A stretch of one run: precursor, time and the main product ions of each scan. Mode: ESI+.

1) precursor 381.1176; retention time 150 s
m_z = np.array([117.0627,143.1028,165.0872,171.0999,186.0514,187.1057,197.0681,200.0454,202.0447,204.0603,205.0836,206.1041,207.0667,207.0947,209.0439,215.0999,219.0798,249.0639,279.1077,293.0884,323.0745,381.1197])
ab = np.array([0.04,0.09,0.04,0.15,0.11,0.06,0.04,0.05,0.04,0.08,1.00,0.04,0.05,0.06,0.08,0.06,0.04,0.05,0.05,0.04,0.05,0.51])

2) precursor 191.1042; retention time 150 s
m_z = np.array([106.0348,116.0210,119.0656,128.0427,129.0739,131.0814,133.0455,135.1169,143.0837,144.0272,149.1244,157.0431,157.0789,163.0806,167.0278,173.0845,175.0750,175.0958,176.0934,191.1058])
ab = np.array([0.10,0.16,0.07,0.05,0.08,0.07,0.08,0.08,0.08,0.08,0.07,0.06,0.12,0.06,0.08,0.10,0.07,0.21,0.10,1.00])

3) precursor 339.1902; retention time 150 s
m_z = np.array([85.0242,93.0665,134.0943,135.0771,136.0714,137.0741,144.0955,149.0756,159.0275,163.0701,164.0665,177.0858,222.0996,238.1017,276.0910,276.1201,280.1172,281.1213,323.1335,337.1035,337.1692,339.1912])
ab = np.array([0.04,0.06,0.09,0.05,0.27,0.08,0.07,0.04,0.05,0.04,0.07,0.05,0.04,0.08,0.05,0.05,0.19,0.05,0.05,0.93,0.15,1.00])

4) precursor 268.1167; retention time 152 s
m_z = np.array([83.0555,95.0798,120.0749,120.0926,130.0451,146.0921,148.0343,151.0717,156.0397,161.0583,166.0827,167.0881,189.0871,193.0829,194.0787,206.1211,209.1145,215.1072,233.1041,249.0992,250.1003,268.1194])
ab = np.array([0.10,0.07,0.12,0.07,0.08,0.07,0.10,1.00,0.07,0.07,0.11,0.14,0.08,0.45,0.07,0.08,0.08,0.06,0.09,0.13,0.08,0.12])

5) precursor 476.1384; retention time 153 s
m_z = np.array([111.0198,140.0489,161.0580,190.0819,197.0797,206.0578,225.1062,239.0735,245.1198,261.2029,266.1091,267.1259,271.0859,279.1322,301.0622,301.0937,302.1419,366.1138,367.1155,444.2279,474.2464,476.1337])
ab = np.array([0.78,1.00,0.42,0.17,0.17,0.12,0.10,0.13,0.10,0.43,0.13,0.10,0.12,0.26,0.26,0.25,0.10,0.69,0.11,0.12,0.13,0.10])

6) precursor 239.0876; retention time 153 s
m_z = np.array([83.0466,95.0821,122.1057,125.0568,137.0721,145.1080,155.1056,163.0702,175.0720,179.0323,185.1143,187.0857,192.1022,195.1016,217.0643,218.1419,221.0767,221.1317,223.1045,233.0042,237.1596,239.0897])
ab = np.array([0.09,0.06,0.05,0.05,0.05,0.06,0.05,0.06,0.07,0.06,0.05,0.07,0.08,0.06,0.05,0.07,0.05,0.05,0.06,0.08,0.06,1.00])

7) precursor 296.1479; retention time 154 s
m_z = np.array([85.0226,86.0264,88.0294,109.0630,135.0397,136.0409,143.0840,144.0966,153.0510,160.0376,175.0892,237.0731,238.0786,239.1415,243.1345,279.1249,296.1503])
ab = np.array([0.10,0.03,0.03,0.04,0.25,0.04,0.03,0.07,0.16,0.07,0.05,0.74,0.08,0.04,0.04,0.04,1.00])

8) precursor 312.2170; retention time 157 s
m_z = np.array([85.0225,115.0422,137.0580,138.0554,144.1009,149.0545,149.9944,155.0776,177.0190,183.0959,191.1048,205.0809,213.0624,219.1333,249.1116,253.0997,253.1561,278.1013,293.1356,303.6778,310.1508,312.2144])
ab = np.array([0.33,0.12,0.13,0.10,0.09,0.84,0.10,0.09,0.09,0.09,0.10,0.10,0.13,0.11,0.16,0.12,0.09,0.11,0.11,0.11,0.17,1.00])

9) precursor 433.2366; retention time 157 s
m_z = np.array([130.0826,141.0920,144.0978,169.1276,193.0500,221.0873,221.1554,223.1725,225.1117,237.1343,239.1607,253.1418,255.0616,255.1042,255.1676,260.0899,261.1218,279.1543,298.1921,415.2084,431.1985,433.2379])
ab = np.array([0.06,0.03,0.04,0.03,0.03,0.02,0.04,0.03,0.03,0.03,0.06,0.24,0.03,0.03,0.03,0.03,0.02,0.02,0.03,0.02,0.02,1.00])

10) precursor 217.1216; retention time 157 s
m_z = np.array([76.0205,85.0225,86.9833,95.0445,95.0790,104.9984,107.0729,109.0614,122.0246,136.0866,141.0870,147.0906,157.1060,162.1101,163.0323,173.1159,177.1201,181.0861,183.1091,193.9891,197.0793,201.0928])
ab = np.array([0.13,0.81,0.59,0.15,0.13,0.18,0.08,0.31,0.16,0.16,0.18,0.08,0.23,1.00,0.09,0.20,0.08,0.12,0.14,0.08,0.08,0.29])

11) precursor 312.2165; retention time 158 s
m_z = np.array([81.0265,81.0575,92.0608,120.0730,130.0470,136.0708,147.0733,149.0548,164.0735,170.0654,189.1138,191.0758,194.1016,209.0092,229.1249,231.0955,231.1328,237.0955,239.3014,253.1509,294.0966,312.2166])
ab = np.array([0.25,0.27,0.31,0.30,0.52,0.61,0.42,1.00,0.28,0.27,0.24,0.23,0.24,0.29,0.36,0.44,0.33,0.25,0.35,0.31,0.28,0.80])

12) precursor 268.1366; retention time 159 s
m_z = np.array([134.0922,135.0946,161.1045,162.0885,163.0928,179.1153,192.0713,197.1259,198.1324,221.1279,225.1218,226.1282,239.1378,240.1396,249.1234])
ab = np.array([0.79,0.08,0.31,0.61,0.05,0.08,0.06,0.48,0.05,0.13,0.15,0.04,1.00,0.14,0.11])

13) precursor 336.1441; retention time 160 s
m_z = np.array([85.0218,125.0197,144.0999,145.0988,175.0343,193.0479,194.0485,209.0410,211.0591,233.1631,261.1646,275.1285,277.0688,278.0729,336.1445])
ab = np.array([0.18,0.14,0.02,0.01,0.09,0.20,0.03,0.03,0.02,0.02,0.02,0.01,0.32,0.06,1.00])

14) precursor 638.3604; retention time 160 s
m_z = np.array([145.0585,159.1090,187.1016,204.0959,214.0809,232.0905,285.1505,303.1610,313.1521,331.1596,486.2990,515.2737,543.3293,571.8144,613.3653,613.8583,628.8347,632.0180,632.3583,632.7017,633.0205,638.3594])
ab = np.array([0.16,0.09,0.06,0.07,0.09,0.33,0.11,0.12,0.24,0.19,0.10,0.06,0.22,0.06,0.09,0.06,0.09,0.07,0.15,0.08,0.10,1.00])

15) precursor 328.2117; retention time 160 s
m_z = np.array([85.0220,107.0791,123.0763,125.0956,132.1008,137.0506,144.0969,149.0598,149.1010,151.1104,167.1032,170.1154,187.0736,226.1537,229.0888,251.1278,257.0764,269.1323,309.1075,326.1552,326.1986,328.2121])
ab = np.array([0.09,0.03,0.04,0.02,0.02,0.02,0.06,0.02,0.02,0.03,0.14,0.02,0.03,0.02,0.02,0.02,0.04,0.04,0.02,0.03,0.08,1.00])

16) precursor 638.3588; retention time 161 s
m_z = np.array([145.0565,159.1104,214.0790,232.0919,303.1616,311.1534,313.1507,331.1631,337.1599,486.3030,515.2706,543.3232,544.3208,572.3145,590.3382,613.3666,613.8684,628.8336,632.0201,632.3546,632.6923,638.3582])
ab = np.array([0.06,0.05,0.05,0.18,0.08,0.04,0.12,0.15,0.06,0.09,0.05,0.11,0.05,0.05,0.05,0.05,0.05,0.08,0.07,0.11,0.07,1.00])

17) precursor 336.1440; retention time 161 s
m_z = np.array([85.0222,86.0266,87.1043,120.0186,125.0180,144.0968,166.0239,175.0352,180.0996,189.1178,191.0645,191.0977,193.0479,209.0434,272.0974,277.0693,278.0753,279.0675,318.1720,320.1730,334.1182,336.1438])
ab = np.array([0.21,0.01,0.01,0.01,0.08,0.03,0.01,0.06,0.01,0.01,0.02,0.01,0.27,0.02,0.01,0.27,0.06,0.01,0.01,0.01,0.01,1.00])

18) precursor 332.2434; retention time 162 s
m_z = np.array([85.0218,105.0291,123.1109,149.0567,150.0611,253.1404,255.1561,330.2269,332.2458])
ab = np.array([0.14,0.07,0.04,1.00,0.13,0.04,0.13,0.58,0.62])

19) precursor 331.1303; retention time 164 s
m_z = np.array([85.0229,137.0557,149.0566,150.0628,150.0879,151.1042,180.0470,199.0937,255.1577,258.1310,261.1486,272.1472,279.1592,283.1276,295.1552,316.1004,329.1891,331.1298])
ab = np.array([0.02,0.02,0.32,0.03,0.02,0.02,0.02,0.01,0.02,0.02,0.01,0.02,0.02,0.05,0.02,0.02,0.01,1.00])

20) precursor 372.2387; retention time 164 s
m_z = np.array([133.1021,144.0960,149.0538,149.1312,151.0714,169.1258,190.0846,197.1574,197.1910,213.0722,215.1260,222.0800,229.1212,230.2292,231.0689,247.1322,273.0522,295.1517,318.0647,325.0980,353.1382,372.2395])
ab = np.array([0.07,0.03,0.06,0.03,0.20,0.05,0.11,0.03,0.04,0.03,0.05,0.03,0.03,0.03,0.03,0.04,0.04,0.06,0.03,0.03,0.03,1.00])

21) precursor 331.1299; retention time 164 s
m_z = np.array([85.0206,149.0564,150.0603,152.0823,258.1337,261.1553,272.1424,273.1527,283.1246,297.1682,298.1491,315.0955,329.2109,331.1295])
ab = np.array([0.02,0.36,0.02,0.02,0.02,0.02,0.02,0.02,0.03,0.02,0.02,0.02,0.05,1.00])

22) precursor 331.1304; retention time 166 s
m_z = np.array([149.0569,150.0604,279.1575,283.1312,297.1423,298.1528,301.0813,311.1449,315.1151,316.1060,329.2115,331.1297])
ab = np.array([0.38,0.03,0.02,0.02,0.02,0.03,0.02,0.02,0.02,0.03,0.05,1.00])

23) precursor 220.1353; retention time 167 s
m_z = np.array([83.0778,97.0961,125.0922,143.1028,203.1084,204.1119,205.1032,220.1340])
ab = np.array([0.05,0.12,0.31,0.12,1.00,0.09,0.04,0.09])

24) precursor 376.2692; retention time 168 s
m_z = np.array([85.0212,95.0790,123.1130,149.0569,150.0564,151.1434,155.1159,167.0381,170.9921,179.1406,183.1095,196.1373,197.1613,199.1278,203.1362,211.1086,235.1600,281.1726,356.1864,374.2205,374.2552,376.2701])
ab = np.array([0.03,0.04,0.06,0.10,0.03,0.08,0.07,0.02,0.02,0.05,0.14,0.02,0.05,0.05,0.05,0.03,0.02,0.03,0.03,0.02,0.08,1.00])

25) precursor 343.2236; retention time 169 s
m_z = np.array([79.0505,85.0225,109.0967,140.1056,144.0988,163.0356,163.0738,167.1068,169.1208,185.0603,191.0728,200.1220,201.1069,239.2110,241.0312,241.1073,284.1482,311.0998,323.0892,325.1168,341.0879,343.2251])
ab = np.array([0.03,0.05,0.03,0.04,0.03,0.03,0.09,0.04,0.05,0.03,0.04,0.03,0.03,0.03,0.03,0.03,0.07,0.03,0.06,0.04,0.05,1.00])

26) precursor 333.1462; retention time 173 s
m_z = np.array([105.0270,120.0751,149.0568,150.0602,150.0900,151.0958,152.0851,182.0612,183.0643,253.1930,284.1304,291.1034,300.1647,301.1732,331.1319,331.2297,333.1470])
ab = np.array([0.02,0.06,0.44,0.07,0.11,0.05,0.11,0.43,0.06,0.02,0.02,0.02,0.06,0.02,0.08,0.10,1.00])

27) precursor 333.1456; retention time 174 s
m_z = np.array([105.0302,120.0769,135.1049,149.0563,150.0592,150.0862,151.0977,152.0884,168.0995,182.0608,211.1470,232.9978,244.1197,263.1628,271.1367,282.1054,295.2059,300.1676,313.2074,331.1292,331.2277,333.1445])
ab = np.array([0.05,0.05,0.05,0.99,0.11,0.06,0.08,0.13,0.09,0.35,0.04,0.06,0.05,0.05,0.08,0.06,0.05,0.14,0.05,0.29,0.11,1.00])

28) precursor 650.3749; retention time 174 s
m_z = np.array([142.0958,144.1007,171.0923,260.1159,307.0908,337.1054,338.1026,340.1155,351.1931,365.2154,379.2156,383.1290,383.1900,391.1053,428.1925,454.3025,474.3443,475.3452,500.2264,590.7008,647.1512,650.3774])
ab = np.array([0.03,0.03,0.02,0.02,0.02,0.28,0.08,0.03,0.03,0.03,0.05,0.04,0.03,0.03,0.03,0.03,0.34,0.13,0.03,0.03,0.03,1.00])

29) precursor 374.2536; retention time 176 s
m_z = np.array([93.0636,109.0970,113.0920,127.1074,133.0971,135.1132,136.1199,149.0571,153.1227,171.1375,172.1362,179.1450,188.0785,195.1338,197.1498,213.1437,214.1522,279.1573,297.1706,315.1824,372.2382,374.2538])
ab = np.array([0.01,0.01,0.01,0.03,0.01,0.03,0.01,0.01,0.05,0.06,0.01,0.01,0.01,0.01,0.01,0.02,0.01,0.01,0.01,0.02,0.13,1.00])

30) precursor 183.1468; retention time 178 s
m_z = np.array([93.0669,97.0091,97.9635,105.0601,111.0746,113.9588,123.0239,139.0704,141.9547,149.0953,156.1354,158.1375,159.9644,160.0294,161.0284,161.0970,163.9466,165.0535,165.0873,170.0396,181.0659,183.1443])
ab = np.array([0.05,0.10,0.06,0.06,0.07,0.05,0.33,0.06,0.12,0.08,1.00,0.06,0.05,0.09,0.13,0.18,0.06,0.07,0.21,0.11,0.10,0.55])

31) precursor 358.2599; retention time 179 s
m_z = np.array([85.0226,94.0679,137.1291,138.1312,144.1013,148.1232,149.1331,160.0885,161.0650,161.1308,163.0725,168.0912,177.1247,179.1055,207.1008,219.0645,277.1781,281.1915,285.1471,300.1650,356.2408,358.2585])
ab = np.array([0.06,0.06,0.05,0.07,0.06,0.07,0.06,0.07,0.05,0.12,0.32,0.07,0.06,0.05,0.07,0.07,0.05,0.08,0.09,0.06,0.24,1.00])

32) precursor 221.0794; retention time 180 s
m_z = np.array([115.0487,143.0456,145.0596,161.0571,161.1270,162.0603,173.0562,174.0629,177.0599,187.1451,203.1314,221.0780])
ab = np.array([0.13,0.22,0.05,1.00,0.04,0.09,0.19,0.05,0.05,0.05,0.05,0.04])

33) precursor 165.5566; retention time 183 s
m_z = np.array([83.0426,100.0603,119.0753,123.0388,124.0561,125.0567,125.9796,133.0446,138.0687,148.0720,149.0916,154.0488,156.0393,157.0405,159.0466,163.0500])
ab = np.array([0.55,0.45,0.66,0.58,0.49,0.36,1.00,0.43,0.96,0.43,0.58,0.70,0.42,0.57,0.47,0.51])

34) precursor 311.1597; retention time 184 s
m_z = np.array([79.0494,84.0406,85.0228,93.0649,121.0971,129.0621,130.0448,137.0929,144.0978,149.0929,157.0457,165.0883,166.0875,182.1182,185.0784,248.1290,251.1285,252.1314,253.1443,309.1216,309.1699,311.1613])
ab = np.array([0.07,0.06,1.00,0.06,0.20,0.06,0.15,0.38,0.21,0.22,0.11,0.24,0.05,0.11,0.05,0.08,0.41,0.05,0.22,0.06,0.06,0.06])

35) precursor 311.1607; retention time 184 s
m_z = np.array([81.0634,85.0220,86.0256,107.0809,121.0965,137.0923,138.0948,139.1097,144.1005,149.0921,150.0953,157.0451,165.0904,185.0722,251.1264,252.1277,253.1445,309.1307,311.1612])
ab = np.array([0.06,1.00,0.04,0.07,0.29,0.10,0.05,0.05,0.06,0.24,0.04,0.11,0.08,0.04,0.51,0.06,0.08,0.12,0.05])

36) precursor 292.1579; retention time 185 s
m_z = np.array([81.0655,94.0251,109.0988,122.0230,135.1130,143.0785,153.1229,154.1247,164.0355,169.1197,171.1378,177.1071,187.1122,195.1328,245.1470,246.1614,247.1382,257.1746,274.1439,275.1289,276.1412,292.1564])
ab = np.array([0.11,0.08,0.06,0.15,0.23,0.07,1.00,0.12,0.08,0.11,0.17,0.07,0.12,0.07,0.12,0.07,0.07,0.07,0.11,0.88,0.17,0.43])

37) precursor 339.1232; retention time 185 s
m_z = np.array([76.0353,85.0209,133.0993,135.0385,172.9478,178.1227,179.0667,189.0938,221.1172,233.0650,237.0741,249.0813,264.1293,268.0738,269.0766,287.2109,291.0975,296.1827,307.0879,311.1299,320.2365,337.1043])
ab = np.array([0.05,0.05,0.05,0.13,0.05,0.05,0.08,0.07,0.05,0.09,0.06,0.06,0.07,0.07,0.16,0.05,0.10,0.07,0.05,0.07,0.05,1.00])

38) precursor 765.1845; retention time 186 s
m_z = np.array([123.0393,135.0396,161.0565,173.0571,185.0575,187.0730,191.0676,202.9992,203.0688,221.0801,233.0800,234.0830,289.0873,295.1000,301.0371,307.0968,325.1081,326.1124,375.0538,405.0624,406.0658,423.0777])
ab = np.array([0.33,0.30,0.65,0.61,0.13,0.15,0.36,0.39,0.29,1.00,0.55,0.10,0.11,0.16,0.19,0.25,0.58,0.16,0.21,0.51,0.15,0.11])

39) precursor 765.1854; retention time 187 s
m_z = np.array([123.0391,135.0401,161.0564,173.0583,175.0732,185.0561,187.0728,191.0689,202.9988,203.0699,215.0679,221.0791,233.0795,295.0983,296.0994,301.0391,307.0954,325.1071,326.1138,375.0514,405.0644,406.0674])
ab = np.array([0.33,0.42,0.78,0.68,0.12,0.17,0.19,0.45,0.48,0.37,0.11,1.00,0.63,0.21,0.12,0.19,0.29,0.92,0.18,0.24,0.46,0.16])

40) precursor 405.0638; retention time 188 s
m_z = np.array([123.0399,135.0391,161.1318,173.0585,185.0515,186.0692,202.9973,203.0713,255.0605,265.0820,277.0844,289.0822,295.0980,307.0921,325.1075,335.0222,343.1625,345.0388,375.0482,387.0585,403.2934,405.0646])
ab = np.array([0.28,0.15,0.10,0.12,0.10,0.06,1.00,0.07,0.16,0.07,0.10,0.17,0.16,0.12,0.11,0.06,0.07,0.06,0.08,0.12,0.09,0.59])

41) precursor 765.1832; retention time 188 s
m_z = np.array([123.0433,135.0395,136.0461,143.0480,161.0561,173.0571,186.0634,187.0727,191.0687,203.0013,203.0697,221.0797,233.0788,271.0277,289.0945,295.0974,301.0370,325.1078,326.1145,375.0572,405.0641,423.0709])
ab = np.array([0.28,0.67,0.14,0.14,1.00,0.56,0.13,0.15,0.59,0.61,0.62,0.88,0.58,0.20,0.15,0.16,0.15,0.78,0.14,0.24,0.57,0.17])

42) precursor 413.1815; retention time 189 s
m_z = np.array([85.0226,113.0207,137.1305,159.1130,177.1596,181.0832,181.1413,182.0843,201.1601,219.1358,219.1706,221.1112,221.1485,235.1277,237.1469,237.1826,238.1486,238.1832,239.1657,311.1295,411.1981,413.1781])
ab = np.array([0.05,0.07,0.09,0.06,0.06,0.44,0.06,0.07,0.05,0.08,0.16,0.05,0.11,0.15,1.00,0.66,0.15,0.06,0.06,0.05,0.06,0.55])

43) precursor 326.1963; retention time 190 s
m_z = np.array([85.0215,165.0885,183.0991,184.1015,267.1223,268.1252,326.1963])
ab = np.array([0.10,0.09,0.27,0.03,0.26,0.03,1.00])

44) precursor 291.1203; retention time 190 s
m_z = np.array([85.0256,137.0578,151.1009,153.1039,163.0690,165.0185,167.0393,177.0888,189.0873,201.0448,201.0791,207.1358,207.1737,237.1507,255.1619,271.1783,271.3035,272.1241,273.2990,275.1689,275.1950,291.1178])
ab = np.array([0.07,0.11,0.07,0.07,0.12,0.07,0.08,0.13,0.12,0.11,0.07,0.07,0.08,0.15,0.15,0.10,0.08,0.13,0.07,0.08,0.07,1.00])

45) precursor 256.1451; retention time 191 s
m_z = np.array([79.0489,81.0656,85.0206,88.0341,91.0494,93.0639,95.0813,109.0946,125.0916,133.0611,135.0041,135.1119,144.0960,145.1013,155.0911,158.0699,162.1081,167.1434,168.1044,168.2182,232.0804,237.1435])
ab = np.array([0.23,0.33,0.33,0.18,0.26,0.26,0.27,0.24,0.20,0.27,0.25,0.41,0.36,0.26,0.27,0.19,1.00,0.18,0.22,0.17,0.18,0.37])

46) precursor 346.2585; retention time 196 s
m_z = np.array([85.0225,144.0972,145.0441,146.0490,163.0776,163.1196,167.1409,169.1235,212.0268,212.9550,221.1476,247.1602,259.1724,262.0853,269.1720,275.1850,287.1913,291.1933,309.1207,311.2176,344.2430,346.2583])
ab = np.array([0.14,0.03,0.04,0.03,0.03,0.04,0.05,0.03,0.03,0.03,0.02,0.03,0.03,0.03,0.03,0.03,0.04,0.04,0.03,0.04,0.17,1.00])

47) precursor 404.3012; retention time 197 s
m_z = np.array([181.1563,402.2854,404.2998])
ab = np.array([0.04,1.00,0.38])

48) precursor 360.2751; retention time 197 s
m_z = np.array([79.0476,85.0097,85.0234,105.0277,135.1139,145.0458,147.1113,155.1302,163.0725,164.0753,181.1603,187.1549,214.0848,245.1552,254.0577,263.1687,283.1905,305.0860,308.0796,317.6737,358.2582,360.2739])
ab = np.array([0.03,0.04,0.08,0.05,0.05,0.04,0.05,0.04,0.28,0.06,0.09,0.04,0.03,0.03,0.03,0.03,0.10,0.03,0.03,0.05,0.27,1.00])

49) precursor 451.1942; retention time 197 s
m_z = np.array([144.0342,185.1261,205.1491,222.1924,223.1576,225.1813,238.1550,239.1616,241.1712,257.2292,258.2410,259.1954,261.1194,269.2102,275.0151,275.1617,276.1664,277.1399,277.1735,364.1639,449.2494,451.1915])
ab = np.array([0.07,0.07,0.06,0.06,0.07,0.19,0.07,0.07,0.08,0.07,0.08,0.13,0.09,0.06,0.08,1.00,0.16,0.09,0.12,0.06,0.07,0.54])

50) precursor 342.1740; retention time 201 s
m_z = np.array([85.0222,145.0973,149.1293,161.1262,163.0748,181.0647,199.0757,200.0747,219.1725,220.1731,269.1621,277.1917,283.0975,284.1057,287.1677,305.1768,342.1719])
ab = np.array([0.12,0.07,0.05,0.04,0.04,0.17,0.30,0.06,1.00,0.28,0.10,0.06,0.38,0.06,0.14,0.12,0.97])

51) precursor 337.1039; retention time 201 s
m_z = np.array([85.0224,86.0256,130.0386,133.0975,135.1127,144.0920,157.0458,159.1161,167.0891,172.9719,173.1315,177.1236,191.1241,195.1346,219.1722,279.1559,280.2486,283.1535,285.8233,335.1906,335.2624,337.1052])
ab = np.array([0.05,0.01,0.01,0.03,0.05,0.02,0.01,0.02,0.01,0.01,0.01,0.01,0.01,0.01,0.11,0.05,0.01,0.01,0.01,0.01,0.01,1.00])

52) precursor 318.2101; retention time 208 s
m_z = np.array([76.9949,85.0222,94.0268,155.1418,163.1445,165.1684,257.1728,258.1761,316.2485,318.2101])
ab = np.array([0.06,0.13,0.27,0.04,0.05,0.05,0.17,0.05,1.00,0.20])

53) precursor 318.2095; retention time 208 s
m_z = np.array([76.0145,76.9989,85.0221,94.0259,127.1394,149.0575,150.0591,165.1606,257.1747,316.2462,318.2119])
ab = np.array([0.04,0.16,0.17,0.33,0.04,0.06,0.04,0.05,0.18,1.00,0.26])

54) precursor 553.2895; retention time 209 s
m_z = np.array([159.1153,253.1497,265.1345,269.0526,281.2211,286.0513,297.2750,321.2387,331.0907,337.1145,343.1180,354.1672,378.2489,379.2502,381.2260,389.1436,403.1432,405.1348,439.2081,494.0927,513.1597,553.2974])
ab = np.array([0.22,0.24,0.26,0.25,0.26,0.32,0.23,0.41,0.28,0.43,0.29,0.36,0.22,0.37,0.27,0.26,0.25,0.24,0.35,0.36,0.24,1.00])

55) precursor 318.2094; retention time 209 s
m_z = np.array([76.9988,85.0226,94.0267,95.0271,149.0565,169.1218,257.1715,262.0987,274.9176,275.1057,282.2285,285.2067,299.2374,300.2414,316.2496,318.2107])
ab = np.array([0.57,0.19,1.00,0.04,0.05,0.05,0.08,0.05,0.04,0.05,0.04,0.04,0.05,0.04,0.60,0.35])

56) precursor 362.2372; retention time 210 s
m_z = np.array([85.0227,97.0990,105.0304,107.0911,123.0263,149.1256,153.1235,157.0936,163.0728,164.0761,169.0485,199.1193,207.1380,231.1702,250.1298,255.1667,256.1624,257.1660,303.1544,327.2049,330.2021,362.2387])
ab = np.array([0.23,0.06,0.10,0.05,0.05,0.05,0.15,0.06,0.46,0.21,0.06,0.06,0.06,0.05,0.05,0.09,0.08,0.08,0.09,0.09,0.11,1.00])

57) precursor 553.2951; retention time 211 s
m_z = np.array([130.0821,132.0889,144.0966,183.0622,208.0108,242.1360,261.1152,285.1426,300.1591,301.1735,331.1968,332.1968,343.2271,343.2664,344.2726,357.2499,376.2437,377.2561,392.2868,424.2586,539.2411,553.2955])
ab = np.array([0.02,0.01,0.03,0.01,0.01,0.01,0.02,0.01,0.02,0.01,0.09,0.02,0.01,0.02,0.02,0.01,0.02,0.01,0.01,0.02,0.04,1.00])

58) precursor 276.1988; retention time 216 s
m_z = np.array([97.0991,122.0987,123.1117,125.0912,163.1471,181.1546,182.1613,199.1715,259.1704,260.1718,261.1651,276.2003])
ab = np.array([0.04,0.04,0.05,0.06,0.14,0.15,0.07,0.13,1.00,0.19,0.12,0.18])

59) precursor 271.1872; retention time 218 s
m_z = np.array([85.0958,123.1129,155.0779,161.0903,173.1314,189.1232,195.1303,199.0931,201.0445,217.1608,251.9956,252.1111,253.1399,255.2165,271.1867])
ab = np.array([0.04,0.05,0.09,0.07,0.10,0.05,0.06,0.07,0.06,0.04,0.09,0.06,0.06,0.11,1.00])

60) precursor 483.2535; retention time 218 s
m_z = np.array([129.0650,162.1090,163.1084,173.0730,195.1249,210.0618,255.2077,269.2112,277.1298,290.0699,307.2663,322.1501,340.1632,341.1545,348.9582,359.1319,366.1733,380.9823,383.1584,424.1777,425.1741,483.2540])
ab = np.array([0.04,1.00,0.19,0.04,0.04,0.04,0.08,0.09,0.05,0.04,0.04,0.05,0.05,0.04,0.06,0.04,0.04,0.05,0.05,0.25,0.07,0.44])

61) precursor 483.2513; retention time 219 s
m_z = np.array([159.0217,162.1103,164.1169,219.1382,255.2067,273.2169,275.2119,279.1370,287.2275,305.2076,307.1930,307.2195,308.2382,309.2353,365.0700,424.1381,424.1773,481.2509,483.2542])
ab = np.array([0.04,1.00,0.05,0.05,0.07,0.05,0.05,0.04,0.04,0.04,0.05,0.08,0.05,0.06,0.04,0.04,0.12,0.04,0.23])

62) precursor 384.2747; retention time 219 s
m_z = np.array([86.0947,109.0930,123.1113,142.9452,179.0965,201.1618,221.1484,231.2694,257.1857,275.8464,313.2510,323.1518,325.1477,337.1687,343.1556,347.2765,349.2428,356.1606,367.1828,381.2155,382.2592,384.2740])
ab = np.array([0.08,0.08,0.09,0.06,0.09,0.11,0.07,0.09,0.06,0.07,0.08,0.06,0.05,0.06,0.07,0.06,0.06,0.07,0.08,0.10,0.30,1.00])

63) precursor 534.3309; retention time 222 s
m_z = np.array([123.1135,162.1084,164.9078,180.1002,181.1524,195.1306,204.0225,253.0266,298.2088,299.2165,311.2104,357.2590,358.2940,359.2180,359.2949,393.0997,406.1980,477.2369,531.3081,531.3701,532.3072,534.3245])
ab = np.array([0.11,0.08,0.08,0.11,0.09,0.08,0.10,0.10,0.10,0.13,0.08,0.13,1.00,0.08,0.21,0.11,0.09,0.08,0.21,0.09,0.19,1.00])

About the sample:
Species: Homo sapiens
Acquired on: maXis
This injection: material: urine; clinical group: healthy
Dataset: DrugMetabolism
Keywords: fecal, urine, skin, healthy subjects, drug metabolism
